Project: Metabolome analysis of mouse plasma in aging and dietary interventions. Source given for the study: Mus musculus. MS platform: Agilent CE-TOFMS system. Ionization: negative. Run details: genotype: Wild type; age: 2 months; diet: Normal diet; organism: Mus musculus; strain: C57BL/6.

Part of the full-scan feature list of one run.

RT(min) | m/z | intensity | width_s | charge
21.94 | 118.173 | 1.8e3 | 5 | -
21.94 | 124.035 | 1.8e3 | 6 | -
21.94 | 118.768 | 1.7e3 | 4 | -
21.95 | 77.022 | 1.8e3 | 6 | -
21.95 | 121.739 | 1.4e3 | 9 | -
21.95 | 61.819 | 1.4e3 | 3 | -
21.96 | 62.024 | 2.5e3 | 5 | -
21.96 | 89.026 | 1.4e3 | 21 | -
21.96 | 72.993 | 1.4e3 | 33 | -
21.96 | 65.997 | 1.3e3 | 7 | -
21.97 | 120.210 | 6.0e3 | 4 | -
21.97 | 91.038 | 2.4e3 | 4 | -
21.97 | 61.692 | 1.5e3 | 4 | -
21.98 | 92.190 | 4.8e3 | 6 | -
22.01 | 59.959 | 7.2e3 | 8 | -
22.02 | 58.918 | 3.9e3 | 12 | -
22.02 | 194.984 | 2.9e3 | 25 | -
22.03 | 61.934 | 1.3e3 | 5 | -
22.04 | 150.043 | 1.4e3 | 19 | -
22.05 | 58.695 | 4.0e3 | 7 | -
22.05 | 60.908 | 2.5e3 | 7 | -
22.05 | 61.536 | 1.6e3 | 8 | -
22.06 | 61.090 | 2.9e3 | 5 | -
22.06 | 60.754 | 2.9e3 | 7 | -
22.07 | 60.573 | 3.7e3 | 5 | -
22.08 | 94.016 | 4.6e3 | 100 | -
22.08 | 60.654 | 3.3e3 | 6 | -
22.08 | 72.992 | 1.4e3 | 5 | -
22.09 | 58.909 | 4.0e3 | 7 | -
22.09 | 121.855 | 1.4e3 | 7 | -
22.11 | 60.184 | 6.5e3 | 19 | -
22.11 | 58.971 | 4.5e3 | 8 | -
22.11 | 60.509 | 4.2e3 | 7 | -
22.11 | 61.358 | 2.0e3 | 7 | -
22.12 | 60.935 | 2.5e3 | 5 | -
22.12 | 123.989 | 2.0e3 | 12 | -
22.12 | 121.752 | 1.4e3 | 6 | -
22.13 | 120.173 | 7.2e3 | 23 | -
22.13 | 144.991 | 2.5e3 | 32 | -
22.14 | 59.900 | 8.6e3 | 6 | -
22.14 | 60.890 | 2.6e3 | 14 | -
22.15 | 92.313 | 3.2e3 | 9 | -
22.15 | 61.226 | 2.2e3 | 6 | -
22.16 | 60.527 | 3.7e3 | 5 | -
22.16 | 120.613 | 3.4e3 | 8 | -
22.17 | 120.312 | 5.0e3 | 4 | -
22.17 | 60.369 | 4.8e3 | 3 | -
22.17 | 58.847 | 4.2e3 | 7 | -
22.18 | 60.419 | 4.4e3 | 5 | -
22.18 | 124.035 | 1.7e3 | 9 | -
22.18 | 61.764 | 1.5e3 | 6 | -
22.18 | 66.000 | 1.3e3 | 10 | -
22.19 | 92.336 | 3.1e3 | 5 | -
22.19 | 121.849 | 1.4e3 | 9 | -
22.19 | 62.089 | 1.3e3 | 5 | -
22.21 | 121.637 | 1.5e3 | 8 | -
22.22 | 61.381 | 2.0e3 | 3 | -
22.22 | 62.066 | 1.3e3 | 6 | -
22.23 | 60.233 | 5.9e3 | 6 | -
22.23 | 61.217 | 2.4e3 | 7 | -
22.23 | 121.675 | 1.5e3 | 10 | -
22.25 | 120.766 | 2.8e3 | 12 | -
22.25 | 118.780 | 1.6e3 | 9 | -
22.25 | 89.024 | 1.3e3 | 10 | -
22.26 | 60.301 | 5.4e3 | 5 | -
22.26 | 58.900 | 4.2e3 | 3 | -
22.26 | 58.687 | 4.0e3 | 8 | -
22.26 | 118.369 | 1.9e3 | 8 | -
22.27 | 121.227 | 2.2e3 | 7 | -
22.27 | 72.994 | 1.4e3 | 57 | -
22.28 | 60.954 | 2.4e3 | 5 | -
22.28 | 121.906 | 1.4e3 | 5 | -
22.29 | 60.446 | 4.2e3 | 9 | -
22.29 | 92.358 | 2.9e3 | 6 | -
22.31 | 118.450 | 1.9e3 | 7 | -
22.31 | 89.028 | 1.6e3 | 9 | -
22.32 | 122.041 | 2.7e3 | 4 | -
22.32 | 60.917 | 2.6e3 | 6 | -
22.34 | 60.156 | 7.0e3 | 7 | -
22.34 | 60.500 | 4.1e3 | 7 | -
22.34 | 62.031 | 2.6e3 | 10 | -
22.34 | 121.945 | 1.4e3 | 6 | -
22.34 | 61.952 | 1.3e3 | 6 | -
22.35 | 60.166 | 6.8e3 | 5 | -
22.35 | 121.804 | 1.4e3 | 4 | -
22.39 | 119.949 | 6.6e3 | 5 | -
22.39 | 61.427 | 1.8e3 | 4 | -
22.39 | 92.615 | 1.5e3 | 7 | -
22.41 | 120.536 | 3.7e3 | 5 | -
22.41 | 121.515 | 1.7e3 | 7 | -
22.42 | 61.655 | 1.6e3 | 5 | -
22.43 | 58.833 | 4.2e3 | 5 | -
22.43 | 120.849 | 2.6e3 | 4 | -
22.43 | 194.989 | 2.5e3 | 6 | -
22.43 | 121.233 | 2.2e3 | 8 | -
22.44 | 60.116 | 8.7e3 | 4 | -
22.44 | 92.341 | 3.2e3 | 7 | -
22.44 | 118.565 | 1.7e3 | 5 | -
22.45 | 58.941 | 4.7e3 | 4 | -
22.45 | 120.421 | 4.2e3 | 7 | -
22.45 | 58.918 | 4.1e3 | 7 | -
22.45 | 118.730 | 1.6e3 | 5 | -
22.47 | 124.035 | 1.6e3 | 14 | -
22.47 | 61.874 | 1.4e3 | 7 | -
22.51 | 118.704 | 1.6e3 | 6 | -
22.51 | 94.995 | 1.5e3 | 7 | -
22.52 | 682.024 | 1.5e3 | 20 | -
22.54 | 92.224 | 4.1e3 | 5 | -
22.54 | 92.263 | 3.6e3 | 5 | -
22.54 | 61.838 | 1.5e3 | 7 | -
22.55 | 119.974 | 6.2e3 | 5 | -
22.55 | 120.523 | 3.6e3 | 5 | -
22.55 | 121.752 | 1.7e3 | 5 | -
22.57 | 92.291 | 3.3e3 | 5 | -
22.57 | 61.436 | 1.9e3 | 4 | -
22.58 | 120.351 | 4.5e3 | 8 | -
22.58 | 58.704 | 4.1e3 | 6 | -
22.58 | 194.984 | 2.8e3 | 11 | -
22.60 | 61.249 | 2.2e3 | 4 | -
22.60 | 61.376 | 1.9e3 | 7 | -
22.60 | 77.022 | 1.4e3 | 19 | -
22.61 | 60.166 | 6.7e3 | 8 | -
22.61 | 121.329 | 1.9e3 | 6 | -
22.61 | 94.992 | 1.8e3 | 17 | -
22.62 | 120.319 | 4.9e3 | 8 | -
22.65 | 60.849 | 2.8e3 | 5 | -
22.66 | 121.278 | 2.2e3 | 7 | -
22.66 | 118.508 | 2.0e3 | 7 | -
22.66 | 123.989 | 1.9e3 | 9 | -
22.67 | 59.949 | 7.2e3 | 5 | -
22.67 | 120.459 | 4.2e3 | 3 | -
22.67 | 194.988 | 3.1e3 | 13 | -
22.67 | 120.868 | 2.4e3 | 7 | -
22.67 | 124.035 | 1.7e3 | 7 | -
22.67 | 666.025 | 1.5e3 | 257 | -
22.68 | 61.883 | 1.3e3 | 6 | -
22.70 | 60.428 | 4.3e3 | 7 | -
22.70 | 118.679 | 1.7e3 | 9 | -
22.70 | 682.030 | 1.4e3 | 3 | -
22.71 | 120.173 | 7.1e3 | 25 | -
22.71 | 60.274 | 5.5e3 | 9 | -
22.71 | 118.704 | 1.6e3 | 7 | -
22.71 | 61.787 | 1.5e3 | 5 | -
22.72 | 58.785 | 4.1e3 | 3 | -
22.72 | 118.198 | 2.0e3 | 8 | -
22.72 | 106.022 | 1.9e3 | 17 | -
22.73 | 120.766 | 2.8e3 | 5 | -
22.73 | 118.736 | 1.7e3 | 8 | -
22.74 | 120.843 | 2.5e3 | 6 | -
22.74 | 61.500 | 1.7e3 | 7 | -
22.74 | 121.772 | 1.3e3 | 6 | -
22.75 | 60.718 | 3.1e3 | 5 | -
22.76 | 58.718 | 4.3e3 | 3 | -
22.78 | 62.027 | 2.5e3 | 7 | -
22.78 | 92.447 | 2.3e3 | 3 | -
22.78 | 123.989 | 1.8e3 | 7 | -
22.78 | 121.740 | 1.4e3 | 7 | -
22.80 | 60.419 | 4.5e3 | 3 | -
22.80 | 60.790 | 3.0e3 | 6 | -
22.80 | 89.026 | 1.4e3 | 28 | -
22.81 | 58.856 | 4.1e3 | 7 | -
22.81 | 682.021 | 1.4e3 | 9 | -
22.82 | 150.047 | 1.4e3 | 9 | -
22.84 | 58.971 | 4.2e3 | 5 | -
22.84 | 144.995 | 2.3e3 | 5 | -
22.85 | 58.900 | 3.9e3 | 4 | -
22.85 | 58.571 | 3.2e3 | 7 | -
22.86 | 60.166 | 7.1e3 | 13 | -
22.87 | 92.263 | 3.9e3 | 9 | -
22.88 | 92.291 | 3.6e3 | 9 | -
22.88 | 118.463 | 1.8e3 | 6 | -
22.88 | 121.419 | 1.7e3 | 4 | -
22.90 | 60.274 | 5.5e3 | 5 | -
22.90 | 194.984 | 2.9e3 | 47 | -
22.90 | 62.176 | 1.3e3 | 7 | -
22.91 | 60.835 | 2.7e3 | 3 | -
22.91 | 61.299 | 2.0e3 | 8 | -
22.91 | 344.977 | 1.6e3 | 52 | -
22.91 | 121.823 | 1.3e3 | 9 | -
22.92 | 120.465 | 4.2e3 | 4 | -
22.93 | 121.355 | 1.9e3 | 4 | -
22.93 | 118.654 | 1.6e3 | 7 | -
22.94 | 119.988 | 6.1e3 | 9 | -
22.94 | 60.627 | 3.3e3 | 4 | -
22.94 | 682.030 | 1.6e3 | 7 | -
22.94 | 121.785 | 1.4e3 | 3 | -
22.95 | 61.126 | 2.6e3 | 5 | -
22.96 | 144.991 | 2.6e3 | 19 | -
22.96 | 91.037 | 1.4e3 | 8 | -
22.97 | 58.838 | 4.2e3 | 5 | -
22.97 | 60.772 | 2.8e3 | 4 | -
22.99 | 118.489 | 2.0e3 | 6 | -
22.99 | 124.035 | 1.5e3 | 11 | -
22.99 | 73.030 | 1.4e3 | 161 | -
23.00 | 121.611 | 1.6e3 | 5 | -
23.00 | 61.696 | 1.5e3 | 5 | -
23.01 | 121.207 | 2.4e3 | 5 | -
23.01 | 92.481 | 2.0e3 | 7 | -
23.01 | 61.417 | 1.9e3 | 6 | -
23.01 | 106.021 | 1.8e3 | 27 | -
